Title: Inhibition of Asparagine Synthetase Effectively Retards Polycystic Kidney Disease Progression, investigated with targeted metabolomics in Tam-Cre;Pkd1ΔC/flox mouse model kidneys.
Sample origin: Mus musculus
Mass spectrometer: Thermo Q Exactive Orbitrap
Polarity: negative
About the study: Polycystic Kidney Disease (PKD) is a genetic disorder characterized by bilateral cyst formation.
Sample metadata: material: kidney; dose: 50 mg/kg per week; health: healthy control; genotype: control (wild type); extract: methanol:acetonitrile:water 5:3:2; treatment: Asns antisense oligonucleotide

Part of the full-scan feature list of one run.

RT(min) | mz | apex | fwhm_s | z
0.03 | 97.041 | 1.7e5 | 2 | -
0.03 | 126.965 | 5.0e5 | 1 | -
0.03 | 109.041 | 1.2e5 | 1 | -
0.03 | 151.040 | 1.4e5 | 2 | -
0.04 | 72.009 | 1.8e5 | 4 | -
0.05 | 194.906 | 4.2e5 | 3 | -
0.05 | 109.041 | 1.2e5 | 1 | -
0.05 | 68.014 | 2.8e5 | 5 | -
0.06 | 126.965 | 5.0e5 | 1 | -
0.07 | 117.929 | 1.6e5 | 4 | -
0.08 | 86.025 | 1.8e5 | 3 | -
0.08 | 97.041 | 1.7e5 | 2 | -
0.08 | 151.040 | 1.6e5 | 2 | -
0.08 | 99.020 | 1.5e5 | 4 | -
0.09 | 98.025 | 3.4e5 | 6 | -
0.09 | 109.041 | 1.3e5 | 6 | -
0.09 | 126.965 | 4.9e5 | 4 | -
0.09 | 115.051 | 3.2e5 | 2 | -
0.11 | 113.036 | 1.8e5 | 1 | -
0.11 | 115.040 | 1.0e5 | 12 | -
0.11 | 115.051 | 3.1e5 | 3 | -
0.11 | 117.929 | 1.7e5 | 3 | -
0.11 | 99.020 | 1.4e5 | 2 | -
0.11 | 121.030 | 9.4e4 | 1 | -
0.12 | 97.041 | 1.7e5 | 2 | -
0.12 | 92.025 | 8.3e4 | 3 | -
0.12 | 68.014 | 2.6e5 | 3 | -
0.12 | 86.025 | 1.8e5 | 7 | -
0.12 | 72.009 | 1.8e5 | 1 | -
0.13 | 194.906 | 4.1e5 | 4 | -
0.14 | 98.025 | 3.3e5 | 4 | -
0.14 | 151.040 | 1.5e5 | 2 | -
0.14 | 99.020 | 1.5e5 | 2 | -
0.15 | 127.001 | 2.5e5 | 2 | -
0.15 | 113.036 | 1.7e5 | 3 | -
0.15 | 187.010 | 1.4e5 | 23 | -
0.15 | 72.009 | 1.7e5 | 2 | -
0.15 | 97.041 | 1.6e5 | 2 | -
0.16 | 121.030 | 1.0e5 | 3 | -
0.16 | 172.994 | 6.3e4 | 9 | -
0.16 | 120.032 | 1.1e5 | 2 | -
0.17 | 126.965 | 4.9e5 | 9 | -
0.17 | 72.009 | 1.8e5 | 5 | -
0.17 | 113.036 | 1.7e5 | 1 | -
0.17 | 147.959 | 8.9e4 | 6 | -
0.18 | 101.024 | 1.2e5 | 7 | -
0.18 | 115.051 | 3.2e5 | 7 | -
0.18 | 113.036 | 1.6e5 | 1 | -
0.18 | 109.041 | 1.3e5 | 5 | -
0.19 | 121.030 | 9.0e4 | 2 | -
0.19 | 93.021 | 7.5e4 | 2 | -
0.20 | 194.906 | 4.1e5 | 5 | -
0.20 | 117.929 | 1.6e5 | 4 | -
0.21 | 141.017 | 4.2e5 | 14 | -
0.21 | 74.025 | 3.3e5 | 19 | -
0.21 | 97.041 | 1.7e5 | 3 | -
0.21 | 72.993 | 9.8e4 | 4 | -
0.21 | 98.025 | 3.2e5 | 5 | -
0.22 | 151.040 | 1.6e5 | 5 | -
0.22 | 120.032 | 1.2e5 | 3 | -
0.23 | 113.036 | 1.7e5 | 3 | -
0.23 | 121.030 | 9.5e4 | 3 | -
0.23 | 117.929 | 1.6e5 | 3 | -
0.24 | 78.919 | 4.0e5 | 3 | -
0.25 | 72.009 | 1.7e5 | 2 | -
0.25 | 151.040 | 1.4e5 | 1 | -
0.25 | 86.025 | 1.7e5 | 3 | -
0.26 | 83.025 | 7.7e5 | 3 | -
0.26 | 109.041 | 1.1e5 | 3 | -
0.26 | 121.030 | 9.8e4 | 3 | -
0.26 | 115.051 | 2.9e5 | 2 | -
0.26 | 97.041 | 1.7e5 | 2 | -
0.27 | 86.025 | 1.7e5 | 1 | -
0.27 | 151.040 | 1.4e5 | 1 | -
0.27 | 132.923 | 9.8e4 | 2 | -
0.27 | 84.991 | 6.7e4 | 16 | -
0.27 | 126.965 | 4.8e5 | 1 | -
0.28 | 68.014 | 2.5e5 | 1 | -
0.28 | 72.009 | 1.7e5 | 3 | -
0.29 | 83.025 | 7.9e5 | 1 | -
0.30 | 194.906 | 3.3e5 | 1 | -
0.30 | 68.014 | 2.9e5 | 1 | -
0.30 | 86.025 | 1.8e5 | 4 | -
0.30 | 97.041 | 1.7e5 | 1 | -
0.30 | 99.020 | 1.5e5 | 9 | -
0.30 | 120.032 | 1.2e5 | 3 | -
0.31 | 141.017 | 4.1e5 | 2 | -
0.31 | 115.051 | 3.1e5 | 2 | -
0.31 | 117.929 | 1.6e5 | 1 | -
0.31 | 151.040 | 1.5e5 | 4 | -
0.31 | 109.041 | 1.2e5 | 3 | -
0.32 | 98.025 | 3.1e5 | 2 | -
0.32 | 68.014 | 2.4e5 | 1 | -
0.32 | 72.009 | 1.8e5 | 2 | 1
0.32 | 97.041 | 1.7e5 | 4 | -
0.32 | 101.024 | 1.1e5 | 7 | 1
0.32 | 95.025 | 8.1e4 | 19 | -
0.33 | 141.017 | 4.3e5 | 4 | -
0.33 | 117.929 | 1.6e5 | 2 | -
0.34 | 68.014 | 2.6e5 | 1 | -
0.34 | 99.020 | 1.4e5 | 2 | -
0.34 | 120.032 | 1.2e5 | 2 | -
0.34 | 78.919 | 4.0e5 | 4 | -
0.34 | 72.009 | 1.8e5 | 3 | -
0.34 | 113.036 | 1.8e5 | 11 | -
0.34 | 147.959 | 9.9e4 | 6 | -
0.35 | 109.041 | 1.2e5 | 1 | -
0.36 | 68.014 | 2.6e5 | 2 | -
0.37 | 99.020 | 1.4e5 | 4 | -
0.38 | 72.009 | 1.6e5 | 1 | -
0.39 | 83.025 | 7.9e5 | 1 | -
0.39 | 117.929 | 1.5e5 | 4 | -
0.39 | 120.032 | 1.3e5 | 4 | -
0.39 | 95.025 | 7.7e4 | 2 | -
0.39 | 151.040 | 1.7e5 | 3 | -
0.40 | 72.009 | 1.9e5 | 2 | -
0.40 | 86.025 | 1.8e5 | 4 | -
0.40 | 234.976 | 5.0e5 | 10 | -
0.40 | 98.025 | 3.1e5 | 1 | -
0.40 | 121.030 | 1.1e5 | 6 | -
0.41 | 89.024 | 1.9e5 | 24 | 1
0.41 | 151.040 | 1.4e5 | 2 | -
0.41 | 93.021 | 8.6e4 | 11 | -
0.42 | 86.025 | 1.6e5 | 1 | 1
0.42 | 194.906 | 2.8e5 | 7 | -
0.43 | 115.051 | 3.0e5 | 4 | -
0.43 | 109.041 | 1.2e5 | 3 | 1
0.43 | 72.009 | 1.7e5 | 2 | -
0.43 | 126.965 | 4.9e5 | 3 | -
0.43 | 98.025 | 3.2e5 | 2 | -
0.43 | 766.539 | 7.5e4 | 1 | 1
0.43 | 865.502 | 6.2e4 | 1 | 1
0.44 | 141.017 | 4.2e5 | 5 | -
0.44 | 115.051 | 3.2e5 | 5 | -
0.44 | 127.001 | 2.8e5 | 20 | -
0.45 | 83.025 | 7.9e5 | 2 | -
0.45 | 151.040 | 1.5e5 | 3 | -
0.45 | 116.035 | 8.2e4 | 1 | -
0.45 | 72.009 | 1.9e5 | 2 | -
0.46 | 86.025 | 1.8e5 | 4 | -
0.46 | 97.041 | 1.7e5 | 4 | -
0.46 | 187.010 | 9.2e4 | 2 | -
0.47 | 109.041 | 1.2e5 | 4 | -
0.47 | 116.035 | 8.9e4 | 2 | -
0.48 | 141.017 | 3.9e5 | 2 | -
0.48 | 126.965 | 5.0e5 | 4 | -
0.48 | 98.025 | 3.5e5 | 3 | -
0.48 | 95.025 | 8.2e4 | 11 | -
0.48 | 134.895 | 1.5e5 | 5 | -
0.50 | 177.968 | 1.5e5 | 4 | -
0.50 | 174.955 | 1.5e5 | 11 | -
0.51 | 89.024 | 1.8e5 | 6 | -
0.51 | 117.929 | 1.6e5 | 8 | -
0.51 | 112.986 | 1.3e5 | 29 | -
0.51 | 222.956 | 7.3e4 | 11 | -
0.52 | 220.960 | 1.9e5 | 12 | -
0.52 | 187.010 | 9.3e4 | 3 | -
0.52 | 176.970 | 7.5e4 | 12 | -
0.52 | 234.976 | 7.2e5 | 8 | 1
0.53 | 68.014 | 2.8e5 | 6 | -
0.53 | 906.965 | 1.3e5 | 2 | 3
0.53 | 563.044 | 7.0e4 | 2 | 2
0.53 | 218.958 | 6.2e4 | 2 | -
0.53 | 579.027 | 4.1e5 | 2 | 1
0.53 | 289.010 | 2.3e5 | 2 | -
0.53 | 369.590 | 2.0e5 | 2 | 2
0.53 | 86.025 | 1.9e5 | 6 | -
0.53 | 289.068 | 1.1e5 | 2 | -
0.53 | 785.254 | 9.8e4 | 3 | 3
0.53 | 621.929 | 8.7e4 | 2 | 1
0.53 | 102.020 | 6.4e4 | 19 | -
0.54 | 280.450 | 4.9e5 | 2 | -
0.54 | 85.029 | 3.7e5 | 1 | -
0.54 | 253.998 | 3.6e5 | 2 | -
0.54 | 371.538 | 3.5e5 | 2 | 2
0.54 | 462.067 | 2.2e5 | 2 | -
0.54 | 281.448 | 1.9e5 | 2 | -
0.54 | 72.009 | 1.9e5 | 8 | -
0.54 | 326.074 | 1.7e5 | 2 | -
0.54 | 210.992 | 1.5e5 | 3 | -
0.54 | 506.992 | 1.1e5 | 3 | -
0.54 | 309.957 | 9.7e4 | 2 | -
0.54 | 610.113 | 7.2e4 | 2 | -
0.54 | 174.012 | 6.3e5 | 1 | -
0.54 | 280.949 | 2.9e5 | 2 | -
0.54 | 78.959 | 2.5e5 | 1 | -
0.54 | 290.945 | 1.7e5 | 3 | -
0.54 | 304.553 | 1.5e5 | 2 | -
0.54 | 328.943 | 1.4e5 | 2 | -
0.54 | 362.880 | 1.4e5 | 2 | -
0.54 | 184.955 | 1.3e5 | 3 | -
0.54 | 314.927 | 1.2e5 | 2 | -
0.54 | 943.813 | 1.1e5 | 3 | 2
0.54 | 362.960 | 1.1e5 | 3 | -
0.54 | 247.438 | 9.7e4 | 2 | -
0.54 | 116.949 | 9.5e4 | 3 | -
0.54 | 356.387 | 9.4e4 | 2 | 3
0.54 | 80.965 | 9.3e4 | 3 | -
0.54 | 157.014 | 8.0e4 | 2 | -
0.54 | 364.876 | 6.9e4 | 1 | -
